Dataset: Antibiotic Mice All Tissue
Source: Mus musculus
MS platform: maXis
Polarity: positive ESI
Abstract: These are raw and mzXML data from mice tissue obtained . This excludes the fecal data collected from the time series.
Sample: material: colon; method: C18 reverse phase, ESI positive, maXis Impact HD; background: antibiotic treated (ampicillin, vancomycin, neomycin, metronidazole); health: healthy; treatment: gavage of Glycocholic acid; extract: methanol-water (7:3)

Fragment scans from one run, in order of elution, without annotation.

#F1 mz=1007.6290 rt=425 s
106.050:2 184.073:3 216.061:3 341.304:100 342.307:22 343.314:2 421.270:4 480.313:4 482.323:35 483.325:10 484.330:2 508.305:2 522.361:3 526.310:4 527.314:2

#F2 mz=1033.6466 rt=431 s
104.115:6 106.047:6 155.013:6 184.073:16 216.070:11 310.312:7 341.304:34 342.301:11 367.317:12 461.266:9 464.254:6 464.311:33 465.317:7 482.318:100 483.318:34 484.319:8 504.305:13 516.289:5 530.293:5 534.321:5 548.292:9 548.369:22 549.373:18 552.333:7

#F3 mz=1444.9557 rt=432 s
310.312:2 341.311:3 482.245:3 482.325:93 483.326:15 484.330:7 963.467:2 963.643:100 964.508:4 964.644:53 965.651:18 966.652:4 1444.937:4

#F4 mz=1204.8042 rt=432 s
184.079:3 216.059:2 341.309:2 465.325:2 480.306:2 482.323:100 483.331:20 484.325:4 537.386:2 721.721:2 722.562:2 724.530:5 782.443:2 963.544:3 963.643:45 964.543:3 964.642:20 965.636:3

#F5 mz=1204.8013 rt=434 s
184.060:4 464.306:5 482.323:100 483.287:4 483.327:33 484.326:7 504.317:2 524.368:4 963.643:31 964.643:10 965.643:8

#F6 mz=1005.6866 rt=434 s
184.074:92 185.074:4 341.304:7 464.310:4 482.321:16 483.328:3 506.354:3 522.355:6 524.293:4 524.370:100 525.375:25 526.292:7 526.377:6

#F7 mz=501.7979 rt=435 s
120.968:3 145.995:4 177.003:3 195.004:5 341.305:16 342.305:3 443.253:19 459.248:3 460.252:2 461.196:4 461.264:100 462.216:2 462.265:8 477.219:2

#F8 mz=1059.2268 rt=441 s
103.927:3 104.110:6 184.074:6 487.210:3 524.305:7 524.373:100 525.377:35 526.363:4 546.356:21 547.362:10 548.361:5 550.390:6 577.505:3 1047.747:34 1048.733:28 1049.742:8

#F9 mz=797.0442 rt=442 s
104.107:21 184.073:20 204.090:3 220.097:2 487.277:10 488.293:4 490.291:2 506.349:3 506.389:3 518.315:3 524.369:87 525.377:23 526.382:10 546.351:100 547.355:27 548.342:3 549.358:2 627.474:4 794.620:2

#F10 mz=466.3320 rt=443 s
85.028:11 98.986:4 124.123:3 133.065:3 142.022:3 145.049:5 155.009:7 177.169:3 181.021:3 195.172:3 198.225:4 287.073:3 294.242:3 294.314:100 294.910:3 295.323:12 296.320:5 312.281:6 312.326:24 313.329:5 314.308:3 343.242:3 392.281:4

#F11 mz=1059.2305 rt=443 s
104.106:14 184.078:4 506.361:4 524.286:6 524.372:100 525.373:36 526.377:5 546.350:54 547.365:5 548.365:4 550.333:4 550.373:6 627.480:4 1047.741:39 1048.732:22 1049.745:6

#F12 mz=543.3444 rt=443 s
104.107:49 146.983:5 341.306:6 355.321:3 356.325:3 487.277:100 488.284:6 506.353:2

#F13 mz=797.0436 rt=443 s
86.099:3 104.107:29 184.072:14 185.080:3 487.217:3 487.285:20 506.373:5 524.259:7 524.373:100 525.379:35 526.370:4 546.353:95 547.355:28 548.366:9 597.483:3

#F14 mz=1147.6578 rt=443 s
104.107:7 105.110:2 184.077:12 507.361:3 524.271:3 524.374:100 525.296:3 525.378:25 526.373:3 546.361:7 547.362:3 1048.752:3

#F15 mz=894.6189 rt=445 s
104.108:19 346.987:3 487.279:25 488.285:3 524.365:5 546.229:3 546.275:6 546.354:100 547.352:29 548.365:3 725.550:3

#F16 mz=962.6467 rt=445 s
104.107:26 184.075:15 186.075:4 496.298:6 496.336:12 497.343:8 524.274:4 524.372:100 524.441:6 525.375:26 526.369:10 546.351:9 547.356:10

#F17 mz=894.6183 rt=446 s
104.107:24 372.306:3 487.278:24 488.295:7 524.367:4 525.367:3 541.351:3 546.351:100 547.365:22 548.358:3 572.373:3 625.616:3

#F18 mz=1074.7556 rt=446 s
86.095:5 104.108:48 105.107:5 184.075:25 310.311:5 466.329:10 506.362:10 524.372:100 525.368:23 526.377:7 546.344:65 547.356:29 548.357:25 550.385:68 551.388:21 552.392:7 564.331:5 564.406:5 572.372:6 646.261:5 725.570:7 754.604:6 774.520:5 1070.709:15 1071.740:6 1071.771:6 1072.720:5 1074.745:21

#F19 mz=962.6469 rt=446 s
104.104:10 184.075:13 288.985:4 341.303:7 496.353:10 497.315:4 524.372:100 525.374:27 546.367:9 550.389:5

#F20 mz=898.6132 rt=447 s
104.104:23 146.968:4 229.149:4 264.255:4 284.002:5 438.301:5 487.284:25 488.283:8 505.670:4 510.296:4 546.351:100 547.348:20 548.370:7 551.340:4 562.256:4 572.378:13 573.395:6

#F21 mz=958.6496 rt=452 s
104.106:19 146.980:4 153.075:4 184.072:12 201.060:6 219.087:5 383.332:4 431.279:4 459.232:5 487.277:7 489.286:4 532.364:6 534.293:4 546.343:13 547.342:5 548.300:6 548.358:5 550.281:6 550.326:10 550.389:100 551.390:47 552.386:5 572.355:5

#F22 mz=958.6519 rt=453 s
104.109:29 105.106:10 184.076:14 185.076:5 496.329:6 518.315:5 524.390:9 532.366:6 546.354:22 547.348:11 548.298:7 550.312:7 550.388:100 551.388:33 572.358:6 648.305:5

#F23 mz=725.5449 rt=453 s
95.083:6 107.088:4 125.007:5 135.085:5 137.126:5 145.102:4 146.981:10 149.140:6 184.073:100 185.079:15 186.077:10 203.191:5 285.096:4 312.259:6 361.276:21 364.256:8 364.304:7 393.314:4 513.255:4 521.463:5 542.483:4 542.515:4 543.496:5 666.487:12 667.485:4 667.524:6

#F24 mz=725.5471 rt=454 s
104.099:7 129.056:5 146.981:22 184.036:5 184.073:100 185.065:6 186.085:6 201.161:5 219.195:5 243.213:6 280.283:5 319.182:6 336.210:6 351.252:4 359.259:6 360.273:5 361.233:5 361.273:22 363.284:6 364.261:7 401.266:12 551.359:5 583.515:8 666.494:6 667.428:7

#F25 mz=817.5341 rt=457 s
58.021:4 79.054:4 97.101:5 104.106:4 111.115:8 112.994:10 125.134:4 162.906:5 163.907:5 169.026:100 181.195:5 184.073:21 185.068:5 193.157:5 221.222:6 297.277:6 351.251:11 409.276:12 411.281:8 518.323:6 815.085:4

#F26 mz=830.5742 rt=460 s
131.095:3 146.980:5 169.022:5 184.073:100 185.077:9 207.997:5 283.008:3 299.294:3 305.985:5 366.148:3 425.230:4 425.267:23 426.264:12 431.252:14 453.233:5 550.473:4 647.507:3 828.555:4 830.570:5

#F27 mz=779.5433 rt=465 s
184.074:96 185.077:5 401.267:100 402.270:22 403.273:3

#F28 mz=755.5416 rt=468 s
184.073:100 185.077:6 377.266:18 378.268:3 401.265:62 402.270:11

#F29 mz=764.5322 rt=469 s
95.085:13 112.998:8 120.082:3 141.160:3 164.007:4 169.027:9 184.073:100 185.073:18 186.083:4 187.151:3 203.200:3 213.157:3 239.242:4 241.164:3 297.286:3 311.250:3 341.299:6 354.273:3 409.275:5 410.309:5 411.321:4 412.296:4 623.517:8 624.458:3 624.514:5 625.499:4 627.535:11 764.536:7

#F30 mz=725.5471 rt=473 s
119.083:6 120.085:6 131.086:4 146.984:23 149.095:4 162.134:4 175.108:4 184.072:100 185.076:11 186.073:5 201.132:4 211.209:4 239.195:5 269.048:5 269.233:4 279.270:9 337.274:4 338.274:5 361.275:14 364.255:12 371.210:4 542.500:14 543.440:6 543.493:4 545.454:5 547.242:4 666.485:19 667.434:12

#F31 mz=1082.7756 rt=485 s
569.451:3 693.449:3 695.458:6 696.470:4 700.498:2 752.520:22 753.521:13 753.610:4 754.535:100 755.543:53 756.542:15

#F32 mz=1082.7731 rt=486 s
695.462:8 696.458:4 752.518:18 753.529:10 753.580:4 754.536:100 755.543:39 756.544:13

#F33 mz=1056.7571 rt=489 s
146.981:10 189.019:4 523.481:4 544.465:4 622.020:4 666.488:7 667.429:15 667.485:9 668.445:5 669.431:10 670.433:7 725.554:61 726.504:100 727.510:43 728.519:99 729.524:41 730.522:8 731.556:5 752.530:9 753.539:5 754.382:4 754.537:31 755.526:22 756.563:6 813.524:4 877.333:4

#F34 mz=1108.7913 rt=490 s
146.983:7 204.084:8 442.151:4 721.476:6 754.537:15 755.546:5 776.510:11 777.530:4 778.535:23 779.531:8 780.551:100 781.502:6 781.559:48 782.554:15 802.548:9 804.521:7 804.574:8 806.551:11 807.541:6

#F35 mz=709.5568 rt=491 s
184.073:100 185.076:11 186.078:3 353.266:61 354.270:11 377.265:3 379.282:52 380.284:10

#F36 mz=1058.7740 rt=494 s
146.984:2 184.070:2 204.084:2 366.133:2 693.441:2 695.464:9 696.466:4 697.473:3 700.468:2 726.508:3 728.519:4 752.516:23 753.516:12 754.536:100 755.438:2 755.538:51 756.542:11

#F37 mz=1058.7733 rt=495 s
146.979:3 571.477:2 693.451:2 695.463:8 696.469:3 728.546:3 752.520:22 753.524:10 754.431:4 754.536:100 755.539:32 756.544:11 757.545:3

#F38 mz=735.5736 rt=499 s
184.073:59 185.076:5 379.281:100 380.285:22 381.288:3

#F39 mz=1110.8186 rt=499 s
146.981:8 184.074:9 215.043:5 569.455:4 693.454:5 695.454:7 696.469:5 697.456:5 721.424:5 721.492:10 752.516:40 753.461:5 753.522:15 754.536:100 755.437:6 755.540:45 756.533:11 757.551:5 776.514:5 778.525:8 779.549:6 780.549:53 781.356:5 781.554:25 782.563:7 808.599:4

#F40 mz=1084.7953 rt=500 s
86.104:3 138.059:2 184.073:4 282.285:3 375.234:3 571.475:3 668.423:2 669.454:3 695.458:3 695.515:3 696.470:4 725.562:6 726.502:27 727.523:4 728.520:19 729.529:7 730.529:4 752.518:21 753.530:7 754.394:2 754.533:100 755.447:3 755.541:32 756.544:14 757.559:3 778.328:2 781.563:3 807.580:2

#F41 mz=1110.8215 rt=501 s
86.095:7 146.963:5 184.083:6 274.096:6 316.104:4 334.125:4 571.459:7 578.452:7 597.475:5 693.431:6 696.460:11 721.476:9 728.522:5 752.384:4 752.518:46 753.525:10 754.533:100 755.388:4 755.537:57 756.529:14 776.504:5 776.552:6 778.547:27 779.537:6 780.558:65 781.546:33 782.555:11 806.597:4

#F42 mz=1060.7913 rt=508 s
366.139:3 571.464:2 693.449:2 694.455:2 695.463:10 696.465:6 697.461:2 726.501:4 727.502:4 728.517:8 729.532:2 730.532:3 751.578:3 752.521:20 753.521:14 754.533:100 755.539:40 756.545:8

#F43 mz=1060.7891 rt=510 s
146.982:5 366.130:3 571.472:2 693.451:4 695.472:9 696.475:4 726.493:4 727.528:4 728.524:7 729.516:4 752.441:2 752.519:27 753.475:3 753.530:16 753.591:4 754.534:100 755.539:52 756.547:12 757.559:3

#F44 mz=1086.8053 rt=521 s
571.471:2 693.445:4 694.449:3 695.470:15 696.477:3 752.520:36 753.522:15 753.590:4 754.392:3 754.535:100 755.539:57 756.545:15 781.549:4

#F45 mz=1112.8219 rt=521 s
144.063:2 184.072:3 721.475:6 722.367:2 722.487:3 776.514:3 778.530:27 779.452:3 779.526:8 780.550:100 781.557:37 782.393:2 782.552:7 783.562:3

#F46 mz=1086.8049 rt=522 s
693.438:4 695.461:7 696.464:5 751.602:2 752.512:29 753.521:15 754.370:3 754.534:100 755.538:47 756.541:11

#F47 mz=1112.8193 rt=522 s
721.480:6 778.536:21 779.468:2 779.548:9 780.419:4 780.550:100 781.475:4 781.551:39 782.552:11

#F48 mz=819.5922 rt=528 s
86.100:3 87.101:3 98.980:2 109.098:4 146.979:7 167.066:3 184.031:3 184.074:68 199.147:3 206.041:2 249.208:3 268.008:3 283.015:3 283.998:4 312.258:3 365.313:2 421.291:100 422.245:3 422.297:24 423.293:3 527.270:3 596.474:2 633.545:3 677.535:4 816.578:4 819.581:3

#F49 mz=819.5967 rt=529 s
86.099:2 146.980:6 184.073:34 185.075:3 268.003:3 284.001:2 421.208:3 421.291:100 422.295:17 423.301:3 491.273:2 633.473:3 635.512:2 679.555:2 757.497:3 759.516:3

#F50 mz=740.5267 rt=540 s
95.087:4 109.101:5 146.107:4 146.979:7 146.999:3 184.074:100 185.078:6 186.077:4 187.147:4 247.237:3 313.277:10 330.277:4 365.301:3 571.482:3 599.504:19 600.509:7 601.435:3 601.513:13 602.517:4 603.544:11 681.469:3 738.551:4

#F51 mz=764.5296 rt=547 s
86.099:3 125.000:4 164.008:3 184.073:100 185.076:13 186.076:11 203.182:2 341.306:3 625.527:8 627.539:5
